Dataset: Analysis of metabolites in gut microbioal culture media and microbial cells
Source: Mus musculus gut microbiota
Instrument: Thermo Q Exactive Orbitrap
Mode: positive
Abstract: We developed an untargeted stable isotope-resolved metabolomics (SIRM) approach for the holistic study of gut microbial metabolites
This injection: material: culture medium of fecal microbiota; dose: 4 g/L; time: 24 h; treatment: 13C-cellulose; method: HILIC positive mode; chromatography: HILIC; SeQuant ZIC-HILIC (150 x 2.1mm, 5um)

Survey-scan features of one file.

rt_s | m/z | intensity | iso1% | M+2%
62 | 99.092 | 4.2e6 | - | -
62 | 100.112 | 2.9e6 | - | -
62 | 132.102 | 2.8e6 | - | -
62 | 118.123 | 2.5e6 | - | -
62 | 88.076 | 2.3e6 | - | -
62 | 125.107 | 1.8e6 | - | -
62 | 70.066 | 1.6e6 | - | -
62 | 130.050 | 1.0e6 | 5 | -
62 | 87.092 | 9.4e5 | - | -
62 | 86.097 | 8.6e5 | - | -
62 | 112.076 | 8.5e5 | - | -
62 | 130.086 | 7.2e5 | - | -
62 | 147.113 | 6.1e5 | - | -
62 | 128.071 | 5.5e5 | - | -
62 | 142.122 | 4.9e5 | - | -
62 | 127.123 | 4.8e5 | - | -
63 | 100.076 | 2.2e6 | 6 | -
63 | 138.091 | 1.1e6 | - | -
63 | 158.117 | 9.6e5 | - | -
65 | 144.102 | 5.2e5 | - | -
67 | 117.139 | 1.1e6 | 9 | -
67 | 604.383 | 8.5e5 | 38 | -
67 | 148.172 | 6.9e5 | - | -
67 | 74.094 | 5.6e5 | - | -
69 | 141.113 | 1.0e6 | 9 | 25
69 | 74.061 | 7.3e5 | - | -
70 | 144.927 | 8.4e5 | - | -
70 | 74.095 | 7.6e5 | - | -
70 | 234.917 | 6.1e5 | - | -
72 | 128.954 | 3.5e6 | - | -
72 | 113.108 | 2.7e6 | - | -
72 | 139.123 | 2.1e6 | - | -
73 | 132.102 | 1.5e6 | - | -
77 | 89.108 | 3.4e6 | - | -
79 | 111.092 | 8.0e5 | - | -
80 | 122.097 | 7.7e5 | - | -
82 | 89.108 | 3.8e6 | - | -
83 | 117.139 | 5.9e5 | - | -
84 | 72.082 | 5.3e6 | - | -
89 | 75.101 | 8.6e5 | - | -
93 | 89.108 | 4.1e6 | - | -
93 | 145.170 | 1.2e6 | - | -
93 | 284.196 | 4.8e5 | - | -
93 | 138.091 | 1.3e6 | - | -
93 | 116.107 | 5.8e5 | - | -
101 | 89.108 | 4.3e6 | - | -
101 | 122.097 | 9.1e5 | - | -
101 | 135.102 | 8.5e5 | - | -
101 | 234.077 | 5.5e5 | - | -
101 | 104.071 | 4.9e5 | - | -
101 | 100.076 | 2.0e6 | - | -
103 | 213.098 | 5.4e5 | - | -
104 | 89.108 | 3.7e6 | - | -
105 | 239.139 | 4.8e5 | - | -
106 | 139.123 | 5.9e5 | - | -
107 | 300.194 | 6.4e5 | 12 | 4
111 | 576.498 | 6.5e5 | 31 | -
111 | 578.514 | 4.8e5 | 37 | -
117 | 576.465 | 2.0e6 | 39 | -
117 | 618.475 | 5.2e5 | - | -
118 | 283.263 | 4.6e6 | - | -
118 | 360.360 | 3.3e6 | - | -
118 | 344.316 | 2.3e6 | 20 | -
118 | 362.376 | 1.7e6 | - | -
118 | 359.357 | 1.1e6 | - | -
118 | 334.237 | 1.1e6 | - | -
118 | 655.524 | 1.0e6 | 36 | -
118 | 590.481 | 9.7e5 | 46 | -
118 | 318.300 | 8.5e5 | - | -
118 | 484.415 | 7.9e5 | - | -
118 | 604.460 | 7.6e5 | - | -
118 | 585.269 | 7.1e5 | - | -
118 | 339.289 | 6.2e5 | - | -
118 | 361.373 | 6.1e5 | - | -
118 | 459.346 | 6.0e5 | - | -
118 | 641.509 | 5.6e5 | - | -
118 | 591.563 | 4.7e5 | - | -
119 | 316.285 | 5.0e6 | 19 | -
119 | 334.344 | 3.6e6 | - | -
119 | 331.325 | 2.0e6 | - | -
119 | 285.243 | 2.0e6 | 29 | -
119 | 313.274 | 1.7e6 | 18 | -
119 | 301.323 | 1.7e6 | - | -
119 | 263.237 | 1.7e6 | - | -
119 | 466.175 | 1.6e6 | - | -
119 | 358.344 | 1.5e6 | - | -
119 | 348.253 | 1.3e6 | 18 | -
119 | 286.237 | 1.2e6 | - | -
119 | 798.546 | 1.2e6 | - | -
119 | 333.341 | 9.4e5 | - | -
119 | 293.174 | 9.3e5 | - | -
119 | 269.248 | 8.3e5 | - | -
119 | 323.258 | 8.1e5 | - | -
119 | 540.425 | 8.0e5 | 29 | -
119 | 436.377 | 7.6e5 | - | -
119 | 460.355 | 7.5e5 | - | -
119 | 267.232 | 7.3e5 | - | -
119 | 265.253 | 7.2e5 | - | -
119 | 372.293 | 6.6e5 | - | -
119 | 253.252 | 6.5e5 | - | -
